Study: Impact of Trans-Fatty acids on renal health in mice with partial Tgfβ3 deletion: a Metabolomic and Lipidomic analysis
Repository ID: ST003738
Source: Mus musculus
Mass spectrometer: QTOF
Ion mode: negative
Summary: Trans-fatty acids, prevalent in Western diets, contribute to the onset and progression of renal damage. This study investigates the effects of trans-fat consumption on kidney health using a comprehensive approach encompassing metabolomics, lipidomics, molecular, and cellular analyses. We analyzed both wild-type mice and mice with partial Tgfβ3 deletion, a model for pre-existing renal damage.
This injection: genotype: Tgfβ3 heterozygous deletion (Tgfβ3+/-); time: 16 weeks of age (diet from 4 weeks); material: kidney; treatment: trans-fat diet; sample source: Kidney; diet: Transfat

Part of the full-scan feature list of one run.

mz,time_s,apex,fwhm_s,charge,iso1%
97.946,1108,9.7e2,20,-,-
176.909,1108,9.7e2,22,-,-
620.598,1109,1.2e3,9,-,-
833.514,1109,9.7e2,23,-,-
754.656,1109,9.1e2,12,-,-
860.474,1109,8.7e2,10,-,-
818.628,1110,1.3e3,60,-,-
840.416,1110,9.5e2,9,-,-
850.444,1111,1.4e3,10,1,52
448.976,1112,1.1e3,189,-,-
839.586,1112,1.0e3,9,-,-
1113.170,1112,9.6e2,146,-,-
236.951,1112,9.1e2,17,-,-
1110.175,1114,1.5e3,189,-,-
218.869,1115,1.5e3,131,-,-
170.871,1116,9.8e2,11,-,-
123.878,1116,9.1e2,11,-,-
988.623,1116,8.7e2,61,-,-
90.998,1118,8.8e2,8,-,-
790.548,1119,1.2e3,25,-,-
924.673,1119,1.1e3,9,-,-
68.996,1119,9.8e2,44,-,-
646.614,1120,1.1e3,13,-,-
1111.175,1121,1.5e3,174,-,-
793.542,1121,1.1e3,13,-,-
760.607,1121,9.8e2,6,-,-
376.949,1121,9.8e2,26,-,-
812.473,1122,1.4e3,14,1,51
713.592,1122,9.4e2,17,-,-
160.976,1122,9.2e2,7,-,-
375.843,1122,9.0e2,54,-,-
710.613,1123,9.3e2,9,-,-
792.415,1125,2.1e3,13,1,50
258.917,1125,1.1e3,74,-,-
1095.931,1125,1.0e3,201,-,-
1052.690,1125,8.9e2,15,-,-
802.445,1126,2.3e3,12,1,47
295.991,1126,1.3e3,189,-,-
993.649,1128,1.9e3,67,-,-
430.006,1128,8.9e2,26,-,-
856.603,1128,8.9e2,12,-,-
682.056,1129,1.2e3,223,-,-
1003.603,1129,1.2e3,75,-,-
894.083,1129,9.6e2,128,-,-
797.654,1129,9.4e2,63,-,-
225.916,1129,8.7e2,40,-,-
740.083,1130,9.9e2,154,-,-
166.994,1130,9.6e2,68,-,-
668.619,1131,1.3e3,13,-,-
121.029,1131,1.1e3,143,-,-
201.896,1131,1.1e3,87,-,-
847.649,1131,1.1e3,44,-,-
1098.189,1131,1.0e3,143,-,-
233.861,1131,1.0e3,78,-,-
296.991,1131,9.4e2,47,-,-
138.907,1131,9.4e2,30,-,-
385.981,1132,3.2e3,257,-,-
1002.599,1132,1.2e3,71,-,-
598.007,1132,1.1e3,195,-,-
597.009,1133,1.0e3,87,-,-
221.975,1134,9.3e2,9,-,-
1124.169,1136,2.3e3,171,-,-
860.634,1136,1.3e3,25,-,-
606.039,1137,2.9e3,235,1,54
994.652,1137,1.2e3,80,-,-
459.003,1138,2.2e3,214,-,-
170.988,1138,9.0e2,16,-,-
327.184,1139,1.3e3,270,-,-
709.610,1140,3.3e3,13,1,47
774.554,1140,1.5e3,16,1,63
1112.172,1140,1.4e3,168,-,-
231.989,1140,9.6e2,22,-,-
771.484,1141,1.2e3,11,-,-
756.590,1141,9.8e2,17,-,-
790.548,1141,9.2e2,13,-,-
682.592,1142,2.9e3,12,1,56
1125.170,1142,2.3e3,182,-,-
646.614,1142,1.7e3,13,1,49
760.606,1142,1.5e3,12,-,-
1030.933,1143,1.2e3,890,-,-
236.949,1143,9.5e2,16,-,-
712.645,1145,3.1e3,15,1,45
1104.134,1145,1.1e3,158,1,68
376.946,1146,9.7e2,12,-,-
779.546,1149,1.2e3,16,-,-
671.028,1149,1.0e3,91,-,-
378.980,1149,9.5e2,39,-,-
96.939,1149,9.1e2,26,-,-
877.701,1150,2.1e3,40,1,56
765.624,1150,1.4e3,19,-,-
1088.158,1150,9.7e2,135,-,-
769.505,1151,9.9e2,13,-,-
1086.160,1152,9.7e2,118,-,-
847.677,1153,1.8e3,55,-,-
1092.114,1153,8.7e2,97,-,-
596.009,1154,1.9e3,191,-,-
1100.146,1154,1.6e3,187,1,92
738.661,1154,1.0e3,19,-,-
1117.140,1155,1.5e3,170,-,-
328.981,1155,1.3e3,31,-,-
